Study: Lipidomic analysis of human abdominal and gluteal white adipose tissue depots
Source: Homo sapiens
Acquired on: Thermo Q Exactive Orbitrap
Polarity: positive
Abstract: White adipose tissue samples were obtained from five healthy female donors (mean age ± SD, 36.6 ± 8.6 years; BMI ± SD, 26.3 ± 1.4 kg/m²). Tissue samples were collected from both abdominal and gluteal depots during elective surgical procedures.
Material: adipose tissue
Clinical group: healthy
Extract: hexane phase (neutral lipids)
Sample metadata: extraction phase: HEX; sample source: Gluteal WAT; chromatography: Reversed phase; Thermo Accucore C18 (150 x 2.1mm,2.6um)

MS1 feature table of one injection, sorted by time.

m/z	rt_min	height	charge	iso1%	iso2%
847.7598	0.23	2.7e4	-	-	-
490.3750	0.23	2.6e4	-	-	-
460.3637	0.32	2.4e4	-	-	-
267.1594	0.36	2.6e4	-	-	-
294.8674	0.36	2.4e4	-	-	-
751.6288	0.36	2.4e4	-	-	-
667.9813	0.41	2.9e4	-	-	-
480.8523	0.41	2.4e4	-	-	-
493.1228	0.41	2.2e4	-	-	-
905.6250	0.45	2.5e4	-	-	-
304.1545	0.54	2.7e4	-	-	-
258.2067	0.58	2.7e4	-	-	-
488.3590	0.63	2.7e4	-	-	-
644.9075	0.72	1.2e5	-	-	-
520.3336	0.76	1.0e6	-	-	-
316.2122	0.76	5.9e5	-	-	-
564.3598	0.76	4.4e5	-	-	-
362.9266	0.76	3.3e5	-	-	-
608.3860	0.76	3.0e5	-	-	-
652.4123	0.76	1.5e5	-	-	-
352.8979	0.76	1.4e5	-	-	-
696.4386	0.76	1.3e5	-	-	-
379.9170	0.76	1.2e5	-	-	-
637.5701	0.76	9.1e4	-	-	-
294.9393	0.76	8.7e4	-	-	-
369.8875	0.76	8.0e4	-	-	-
557.3671	0.76	7.8e4	-	-	-
272.1860	0.76	6.0e4	-	-	-
261.1121	0.81	1.4e6	-	-	-
273.1369	0.81	9.2e5	-	-	-
430.2654	0.81	4.4e5	-	-	-
402.2341	0.81	1.8e5	-	-	-
284.1874	0.81	1.8e5	-	-	-
492.8850	0.81	1.5e5	-	-	-
402.2703	0.85	1.3e6	-	-	-
270.1914	0.85	1.3e6	-	-	-
298.1863	0.85	1.2e6	-	-	-
342.2126	0.85	1.2e6	1	17	-
386.2389	0.85	9.3e5	-	-	-
273.1675	0.85	6.2e5	-	-	-
328.2332	0.85	5.7e5	-	-	-
400.2546	0.85	3.2e5	-	-	-
300.2782	0.85	2.5e5	-	-	-
372.2596	0.85	2.3e5	-	-	-
260.1859	0.85	1.8e5	-	-	-
257.1364	0.85	1.2e5	-	-	-
286.2017	0.85	7.2e4	-	-	-
268.2122	0.90	1.0e6	-	-	-
252.2173	0.90	8.3e5	-	-	-
299.1105	0.90	5.5e5	-	-	-
255.1571	0.90	4.8e5	-	-	-
309.2274	0.90	4.1e5	-	-	-
327.1783	0.90	2.2e5	-	-	-
310.2227	0.90	1.2e5	-	-	-
315.1784	0.90	6.0e4	-	-	-
291.2532	0.94	1.9e5	-	-	-
262.1288	0.99	9.7e5	-	-	-
772.5424	0.99	8.9e5	-	-	-
816.5687	0.99	4.5e5	-	-	-
451.2308	0.99	2.9e5	-	-	-
474.3068	0.99	2.6e5	-	-	-
860.5949	0.99	2.3e5	-	-	-
328.2119	0.99	2.0e5	-	-	-
299.1833	0.99	1.8e5	-	-	-
279.0934	0.99	9.9e4	-	-	-
904.6209	0.99	9.8e4	-	-	-
358.2591	0.99	8.5e4	-	-	-
513.3404	0.99	7.6e4	-	-	-
251.1645	0.99	6.9e4	-	-	-
288.2172	0.99	6.4e4	-	-	-
330.1913	0.99	5.6e4	-	-	-
549.3807	0.99	5.5e4	-	-	-
263.1646	0.99	4.8e4	-	-	-
862.7499	0.99	4.4e4	-	-	-
796.7384	0.99	4.0e4	-	-	-
304.3000	1.03	1.0e6	1	28	-
376.3061	1.03	7.9e5	-	-	-
357.1472	1.03	7.4e5	-	-	-
371.1629	1.03	5.4e5	-	-	-
326.1964	1.03	5.1e5	-	-	-
343.2956	1.03	4.1e5	-	-	-
319.2844	1.03	4.1e5	-	-	-
375.3221	1.03	3.6e5	1	21	-
311.1854	1.03	3.5e5	-	-	-
371.3270	1.03	3.5e5	-	-	-
354.2281	1.03	3.0e5	-	-	-
468.3903	1.03	3.0e5	-	-	-
417.8030	1.03	2.6e5	-	-	-
512.4164	1.03	2.6e5	1	33	-
682.3635	1.03	2.6e5	-	-	-
267.1232	1.03	2.5e5	-	-	-
356.2434	1.03	2.5e5	-	-	-
343.1315	1.03	2.4e5	-	-	-
395.3644	1.03	2.4e5	-	-	-
271.1887	1.03	2.4e5	-	-	-
392.2648	1.03	2.3e5	-	-	-
288.2535	1.03	2.2e5	-	-	-
385.1786	1.03	2.2e5	-	-	-
258.2794	1.03	2.0e5	-	-	-
460.2937	1.03	2.0e5	-	-	-
